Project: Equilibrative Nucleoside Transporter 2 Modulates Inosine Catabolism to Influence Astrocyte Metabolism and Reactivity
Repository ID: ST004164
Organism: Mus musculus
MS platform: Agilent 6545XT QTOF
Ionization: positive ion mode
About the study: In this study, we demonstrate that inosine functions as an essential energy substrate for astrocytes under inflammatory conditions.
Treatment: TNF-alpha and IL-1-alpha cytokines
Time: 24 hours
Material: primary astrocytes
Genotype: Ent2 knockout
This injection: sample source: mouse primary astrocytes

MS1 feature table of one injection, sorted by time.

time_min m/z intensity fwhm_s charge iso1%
1.49 115.076 7.3e2 11 - -
1.49 235.118 5.5e2 5 - -
1.49 247.018 3.3e2 3 - -
1.50 128.070 9.6e2 11 - -
1.50 263.012 9.0e2 7 - -
1.50 467.245 7.7e2 5 - -
1.50 209.989 3.9e2 4 - -
1.50 322.949 3.8e2 7 - -
1.50 110.059 3.5e2 4 - -
1.50 215.978 2.9e2 4 - -
1.50 239.127 2.7e2 8 - -
1.50 306.976 4.4e2 9 - -
1.50 112.095 3.7e2 10 - -
1.50 151.113 2.9e2 4 - -
1.50 371.264 2.3e2 3 - -
1.51 525.016 4.9e2 4 - -
1.52 546.998 4.0e2 4 - -
1.52 421.328 3.8e2 18 - -
1.52 503.035 3.5e2 3 - -
1.52 316.942 3.3e2 5 - -
1.52 199.191 2.6e2 7 - -
1.53 562.971 3.5e2 4 - -
1.54 142.122 3.3e2 6 - -
1.55 129.023 1.1e3 9 - -
1.55 159.007 3.0e2 7 - -
1.57 143.030 5.6e2 9 - -
1.58 213.032 8.5e2 9 - -
1.58 169.090 3.5e2 2 - -
1.62 198.148 3.3e2 3 - -
1.63 84.045 1.1e3 12 - -
1.64 99.055 3.4e2 13 - -
1.65 80.050 1.0e3 10 - -
1.65 168.065 8.7e2 11 - -
1.65 98.060 4.8e2 10 - -
1.68 144.085 1.1e3 9 - -
1.68 126.074 9.2e2 10 - -
1.68 195.138 4.6e2 16 - -
1.69 82.040 4.6e2 8 - -
1.69 96.080 3.9e2 8 - -
1.69 228.194 2.7e2 3 - -
1.70 142.122 4.0e2 13 - -
1.70 560.415 3.6e2 2 - -
1.71 201.102 9.4e2 19 - -
1.71 288.288 3.5e2 17 - -
1.72 261.188 3.9e2 11 - -
1.73 141.091 4.5e2 7 - -
1.73 195.122 3.8e2 11 - -
1.73 110.058 3.5e2 9 - -
1.74 79.054 3.8e2 14 - -
1.74 117.110 3.6e2 10 - -
1.75 169.085 5.9e2 18 - -
1.75 160.901 9.9e2 18 - -
1.75 167.106 8.0e2 11 - -
1.75 153.091 4.9e2 17 - -
1.76 124.076 5.5e2 14 - -
1.76 105.954 4.5e2 14 - -
1.76 241.002 3.4e2 9 - -
1.77 196.082 1.5e3 9 - -
1.77 251.982 3.4e2 10 - -
1.78 150.112 1.5e3 9 - -
1.78 124.024 7.3e2 18 - -
1.79 103.955 1.3e3 14 - -
1.79 130.086 5.2e2 20 - -
1.79 169.133 3.3e2 6 - -
1.79 155.107 3.3e2 10 - -
1.79 157.086 3.0e2 6 - -
1.79 235.020 2.6e2 5 - -
1.79 262.980 2.4e2 4 - -
1.79 70.065 4.5e2 16 - -
1.79 132.101 3.1e2 3 - -
1.80 317.200 7.7e2 3 - -
1.80 157.169 4.1e2 20 - -
1.80 181.058 3.1e2 3 - -
1.81 110.096 6.0e2 27 - -
1.81 73.084 5.2e2 7 - -
1.81 237.195 4.5e2 19 - -
1.81 75.091 3.8e2 5 - -
1.81 227.125 3.2e2 10 - -
1.82 115.123 1.5e3 15 - -
1.82 339.140 3.8e2 5 - -
1.83 86.071 7.3e2 10 - -
1.83 96.080 4.2e2 7 - -
1.83 122.096 4.1e2 8 - -
1.83 100.076 2.7e2 3 - -
1.84 86.096 1.5e3 34 - -
1.84 223.976 6.2e2 16 - -
1.84 183.102 4.4e2 18 - -
1.84 157.086 2.6e2 2 - -
1.84 98.975 1.4e3 35 - -
1.84 198.196 4.9e2 27 - -
1.84 123.116 3.5e2 10 - -
1.84 211.134 2.8e2 6 - -
1.85 247.074 1.4e3 10 - -
1.85 85.065 4.5e2 13 - -
1.85 153.138 4.2e2 18 - -
1.85 290.122 3.7e2 5 - -
1.85 152.022 3.5e2 3 - -
1.86 175.001 1.3e3 4 - -
1.86 122.081 1.2e3 8 - -
1.86 104.071 9.9e2 6 - -
1.86 196.144 9.0e2 4 - -
1.86 99.055 7.2e2 4 - -
1.86 179.117 6.0e2 5 - -
1.87 118.122 4.4e2 4 - -
1.87 85.028 4.1e2 16 - -
1.88 253.061 1.1e3 3 - -
1.88 376.183 1.0e3 4 - -
1.88 112.895 8.5e2 3 - -
1.88 158.027 8.1e2 5 - -
1.88 80.948 7.6e2 3 - -
1.88 96.922 6.9e2 3 - -
1.88 152.070 6.6e2 20 - -
1.88 128.070 5.0e2 15 - -
1.88 222.112 4.3e2 16 - -
1.88 85.910 3.9e2 12 - -
1.88 83.085 3.9e2 5 - -
1.88 141.090 3.7e2 6 - -
1.88 181.123 3.6e2 14 - -
1.88 157.134 3.2e2 3 - -
1.89 120.019 1.4e3 3 - -
1.89 272.185 1.0e3 7 - -
1.89 129.102 6.7e2 7 - -
1.89 82.040 6.1e2 4 - -
1.89 130.032 6.0e2 2 - -
1.89 185.074 5.8e2 3 - -
1.89 352.043 5.6e2 2 - -
1.89 427.376 5.1e2 15 - -
1.89 240.101 5.1e2 5 - -
1.89 207.025 5.1e2 3 - -
1.89 100.112 5.1e2 4 - -
1.89 185.165 4.5e2 4 - -
1.89 193.994 4.2e2 2 - -
1.89 112.076 4.1e2 4 - -
1.89 250.986 4.0e2 5 - -
1.89 111.043 3.8e2 16 - -
1.89 201.087 1.2e3 5 - -
1.89 239.015 1.1e3 10 - -
1.89 181.999 8.1e2 3 - -
1.89 149.023 7.7e2 3 - -
1.89 183.996 6.5e2 2 - -
1.89 399.346 6.3e2 6 - -
1.89 77.038 6.0e2 13 - -
1.89 425.361 4.5e2 16 - -
1.89 391.283 4.4e2 15 - -
1.89 343.005 4.0e2 2 - -
1.89 226.179 3.7e2 5 - -
1.89 114.893 3.4e2 2 - -
1.90 446.052 1.1e3 6 - -
1.90 711.066 8.8e2 4 - -
1.90 141.010 8.5e2 3 - -
1.90 118.065 8.0e2 4 - -
1.90 715.061 6.9e2 4 - -
1.90 225.035 6.1e2 4 - -
1.90 165.010 4.7e2 2 - -
1.90 709.070 4.1e2 2 - -
1.91 713.064 1.0e3 4 - -
1.91 444.055 1.0e3 4 - -
1.91 448.049 7.8e2 4 - -
1.91 393.050 7.6e2 7 - -
1.91 499.055 7.6e2 5 - -
1.91 497.058 5.1e2 4 - -
1.91 395.047 4.5e2 6 - -
1.91 717.058 4.0e2 3 - -
1.91 442.058 4.0e2 3 - -
1.91 389.055 3.2e2 5 - -
1.92 391.052 9.9e2 7 - -
1.92 501.052 5.9e2 4 - -
1.93 552.058 4.1e2 11 - -
1.94 1194.084 5.0e2 12 - -
1.94 1196.081 4.3e2 12 - -
1.96 554.055 3.3e2 5 - -
1.99 1198.078 3.1e2 10 - -
2.00 1190.089 2.7e2 4 - -
2.03 181.038 1.3e3 19 - -
2.03 90.060 1.0e3 12 - -
2.03 1192.087 4.4e2 11 - -
2.06 71.037 1.0e3 15 - -
2.07 141.067 1.3e3 14 - -
2.07 124.041 9.4e2 13 - -
2.07 194.069 5.9e2 12 - -
2.08 336.052 1.1e3 15 - -
2.08 107.087 9.9e2 13 - -
2.08 196.066 7.0e2 13 - -
2.08 342.043 7.0e2 15 - -
2.08 126.037 6.6e2 10 - -
2.08 289.040 6.4e2 11 - -
2.08 249.070 4.1e2 8 - -
2.09 230.046 1.3e3 13 - -
2.09 143.063 1.1e3 12 - -
2.09 554.056 2.6e2 3 - -
2.09 246.170 9.6e2 4 - -
2.09 150.022 9.3e2 2 - -
2.09 234.040 6.7e2 14 - -
2.10 83.911 1.4e3 27 - -
2.10 110.045 8.2e2 5 - -
2.10 197.973 6.2e2 4 - -
2.10 85.910 5.3e2 36 - -
2.10 73.034 4.4e2 9 - -
2.11 181.999 1.4e3 5 - -
2.11 285.101 6.2e2 4 - -
